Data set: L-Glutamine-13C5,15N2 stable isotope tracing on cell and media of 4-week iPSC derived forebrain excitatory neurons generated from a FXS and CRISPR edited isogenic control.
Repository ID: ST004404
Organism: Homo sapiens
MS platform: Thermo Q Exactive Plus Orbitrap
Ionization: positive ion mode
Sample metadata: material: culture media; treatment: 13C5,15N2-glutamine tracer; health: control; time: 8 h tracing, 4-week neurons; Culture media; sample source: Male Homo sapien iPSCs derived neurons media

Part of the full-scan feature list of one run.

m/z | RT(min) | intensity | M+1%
113.060 | 15.23 | 4.7e4 | -
211.108 | 15.23 | 3.4e4 | -
123.117 | 15.28 | 4.4e4 | -
452.880 | 15.30 | 5.3e4 | -
199.015 | 15.30 | 4.5e4 | -
117.139 | 15.30 | 4.1e4 | -
141.051 | 15.32 | 1.3e5 | -
128.090 | 15.32 | 5.4e4 | -
115.076 | 15.32 | 5.4e4 | -
133.101 | 15.32 | 4.9e4 | -
140.021 | 15.32 | 4.8e4 | -
73.078 | 15.32 | 3.8e4 | -
230.175 | 15.35 | 4.9e4 | -
163.087 | 15.35 | 4.8e4 | -
105.070 | 15.35 | 4.5e4 | -
373.322 | 15.35 | 4.4e4 | -
112.059 | 15.35 | 3.6e4 | -
194.092 | 15.35 | 3.2e4 | -
221.017 | 15.37 | 7.8e4 | -
314.269 | 15.37 | 5.5e4 | -
187.144 | 15.37 | 3.9e4 | -
179.990 | 15.37 | 3.7e4 | -
78.956 | 15.40 | 6.3e4 | -
125.038 | 15.42 | 2.6e5 | -
145.934 | 15.42 | 5.3e4 | -
141.085 | 15.44 | 4.8e4 | -
130.061 | 15.44 | 4.4e4 | -
310.215 | 15.44 | 4.0e4 | -
204.124 | 15.44 | 3.9e4 | -
113.091 | 15.44 | 3.3e4 | -
177.113 | 15.47 | 7.1e4 | -
273.960 | 15.47 | 5.4e4 | -
274.994 | 15.47 | 5.0e4 | -
141.091 | 15.47 | 4.3e4 | -
173.082 | 15.47 | 4.1e4 | -
197.154 | 15.47 | 3.9e4 | -
97.992 | 15.49 | 2.2e5 | -
375.937 | 15.49 | 6.8e4 | -
119.061 | 15.49 | 4.7e4 | -
150.055 | 15.49 | 4.3e4 | -
183.102 | 15.49 | 4.2e4 | -
119.090 | 15.49 | 3.3e4 | -
112.051 | 15.52 | 2.4e5 | -
124.044 | 15.52 | 8.8e4 | -
198.001 | 15.52 | 6.7e4 | -
178.036 | 15.52 | 5.9e4 | -
191.180 | 15.52 | 5.6e4 | -
196.108 | 15.52 | 5.4e4 | -
200.128 | 15.52 | 4.9e4 | -
96.958 | 15.52 | 4.6e4 | -
126.078 | 15.52 | 4.6e4 | -
173.092 | 15.52 | 3.9e4 | -
114.105 | 15.52 | 3.5e4 | -
79.042 | 15.54 | 6.0e4 | -
130.050 | 15.54 | 5.3e4 | -
75.094 | 15.54 | 5.0e4 | -
159.077 | 15.54 | 4.8e4 | -
168.066 | 15.54 | 4.6e4 | -
193.122 | 15.54 | 4.2e4 | -
167.154 | 15.54 | 3.8e4 | -
151.035 | 15.56 | 7.0e4 | -
185.117 | 15.56 | 3.8e4 | -
186.149 | 15.59 | 5.2e4 | -
112.040 | 15.59 | 4.8e4 | -
221.074 | 15.59 | 4.0e4 | -
339.264 | 15.61 | 2.2e5 | -
195.088 | 15.61 | 6.9e4 | -
212.212 | 15.64 | 5.0e4 | -
71.069 | 15.64 | 4.9e4 | -
192.102 | 15.64 | 4.0e4 | -
136.112 | 15.64 | 3.8e4 | -
389.345 | 15.66 | 5.4e4 | -
137.065 | 15.66 | 4.7e4 | -
171.077 | 15.68 | 5.1e4 | -
117.091 | 15.68 | 4.7e4 | -
213.149 | 15.68 | 4.2e4 | -
154.990 | 15.71 | 6.6e4 | -
188.093 | 15.71 | 5.5e4 | -
133.101 | 15.71 | 4.8e4 | -
211.133 | 15.71 | 3.7e4 | -
197.017 | 15.73 | 9.3e4 | -
193.109 | 15.73 | 8.4e4 | -
189.114 | 15.73 | 6.6e4 | -
184.108 | 15.73 | 6.6e4 | -
123.075 | 15.73 | 4.7e4 | -
96.958 | 15.73 | 4.7e4 | -
168.066 | 15.73 | 4.4e4 | -
135.067 | 15.76 | 8.6e4 | -
181.108 | 15.76 | 7.0e4 | -
111.075 | 15.76 | 5.1e4 | -
200.237 | 15.76 | 3.5e4 | -
121.076 | 15.78 | 6.8e4 | -
139.062 | 15.78 | 6.3e4 | -
111.044 | 15.78 | 5.2e4 | -
174.149 | 15.78 | 4.8e4 | -
182.118 | 15.78 | 4.4e4 | -
113.091 | 15.78 | 4.3e4 | -
112.040 | 15.80 | 4.2e4 | -
107.086 | 15.80 | 4.0e4 | -
123.081 | 15.83 | 5.7e4 | -
183.102 | 15.83 | 4.9e4 | -
400.244 | 15.83 | 4.9e4 | -
105.070 | 15.83 | 4.9e4 | -
196.126 | 15.83 | 4.5e4 | -
120.973 | 15.85 | 2.1e5 | -
122.060 | 15.85 | 6.0e4 | -
161.999 | 15.85 | 5.5e4 | -
187.097 | 15.85 | 5.1e4 | -
378.874 | 15.85 | 4.8e4 | -
83.050 | 15.85 | 4.5e4 | -
254.175 | 15.85 | 4.5e4 | -
164.107 | 15.87 | 5.4e4 | -
88.079 | 15.87 | 4.5e4 | -
284.889 | 15.87 | 4.5e4 | -
202.144 | 15.87 | 4.4e4 | -
266.080 | 15.87 | 4.0e4 | -
101.071 | 15.90 | 5.1e5 | -
202.922 | 15.90 | 1.8e5 | -
222.921 | 15.90 | 1.2e5 | -
205.108 | 15.90 | 5.3e4 | -
111.067 | 15.90 | 5.2e4 | -
178.109 | 15.90 | 4.7e4 | -
137.082 | 15.92 | 3.0e5 | -
148.087 | 15.92 | 1.7e5 | -
179.093 | 15.92 | 1.4e5 | -
115.070 | 15.92 | 1.0e5 | -
197.129 | 15.92 | 6.1e4 | -
313.176 | 15.92 | 5.8e4 | -
133.086 | 15.92 | 5.7e4 | -
187.945 | 15.92 | 5.6e4 | -
187.144 | 15.92 | 5.1e4 | -
160.116 | 15.92 | 4.8e4 | -
100.087 | 15.92 | 4.4e4 | -
87.056 | 15.95 | 2.3e5 | -
123.067 | 15.95 | 1.3e5 | -
296.926 | 15.95 | 1.3e5 | -
136.950 | 15.95 | 1.1e5 | -
297.960 | 15.95 | 1.0e5 | -
165.077 | 15.95 | 9.0e4 | -
85.040 | 15.95 | 8.6e4 | -
141.077 | 15.95 | 7.9e4 | -
180.113 | 15.95 | 7.1e4 | -
161.082 | 15.95 | 5.8e4 | -
141.085 | 15.95 | 5.2e4 | -
216.123 | 15.95 | 4.4e4 | -
159.077 | 15.95 | 4.4e4 | -
194.154 | 15.95 | 4.3e4 | -
290.269 | 15.95 | 3.8e4 | -
142.061 | 15.97 | 7.6e4 | -
98.080 | 15.97 | 7.2e4 | -
113.046 | 15.97 | 6.7e4 | -
264.889 | 15.97 | 6.0e4 | -
154.061 | 15.97 | 5.8e4 | -
185.117 | 15.97 | 5.6e4 | -
125.090 | 15.97 | 5.5e4 | -
130.061 | 15.97 | 4.2e4 | -
374.903 | 15.99 | 1.3e5 | -
244.902 | 15.99 | 9.3e4 | -
101.035 | 15.99 | 8.9e4 | -
219.983 | 15.99 | 6.3e4 | -
162.103 | 15.99 | 5.2e4 | -
214.099 | 15.99 | 4.4e4 | -
164.930 | 16.02 | 4.7e5 | -
162.929 | 16.02 | 8.0e4 | -
237.196 | 16.02 | 4.7e4 | -
160.901 | 16.02 | 4.3e4 | -
203.956 | 16.04 | 7.9e4 | -
362.898 | 16.04 | 6.0e4 | -
340.268 | 16.04 | 4.9e4 | -
212.212 | 16.04 | 4.3e4 | -
186.944 | 16.07 | 4.1e5 | -
438.841 | 16.07 | 4.4e4 | -
126.075 | 16.09 | 6.8e4 | -
125.096 | 16.09 | 4.1e4 | -
167.154 | 16.11 | 5.2e4 | -
242.878 | 16.11 | 4.4e4 | -
172.146 | 16.11 | 3.9e4 | -
218.949 | 16.14 | 8.1e4 | -
202.886 | 16.19 | 4.2e4 | -
160.965 | 16.21 | 5.3e4 | -
242.914 | 16.21 | 4.5e4 | -
373.322 | 16.21 | 4.4e4 | -
75.064 | 16.21 | 4.2e4 | -
163.087 | 16.21 | 3.8e4 | -
195.113 | 16.21 | 3.6e4 | -
200.201 | 16.24 | 3.9e4 | -
204.923 | 16.26 | 1.1e5 | -
268.893 | 16.26 | 8.2e4 | -
144.928 | 16.28 | 5.8e5 | -
374.857 | 16.28 | 5.7e4 | -
146.926 | 16.28 | 5.4e4 | -
213.148 | 16.28 | 4.3e4 | -
117.139 | 16.28 | 3.5e4 | -
186.912 | 16.31 | 2.4e5 | -
226.936 | 16.33 | 2.9e5 | -
292.908 | 16.33 | 1.7e5 | -
266.897 | 16.33 | 1.6e5 | -
290.884 | 16.33 | 1.5e5 | -
184.920 | 16.33 | 7.6e4 | -
214.253 | 16.33 | 5.5e4 | -
398.840 | 16.33 | 4.3e4 | -
173.117 | 16.33 | 4.2e4 | -
226.904 | 16.36 | 2.5e5 | -
332.869 | 16.36 | 8.3e4 | -
356.856 | 16.36 | 7.8e4 | -
396.848 | 16.36 | 5.6e4 | -
199.170 | 16.36 | 4.7e4 | -
372.893 | 16.36 | 3.9e4 | -
212.128 | 16.36 | 3.8e4 | -
133.101 | 16.38 | 4.5e4 | -
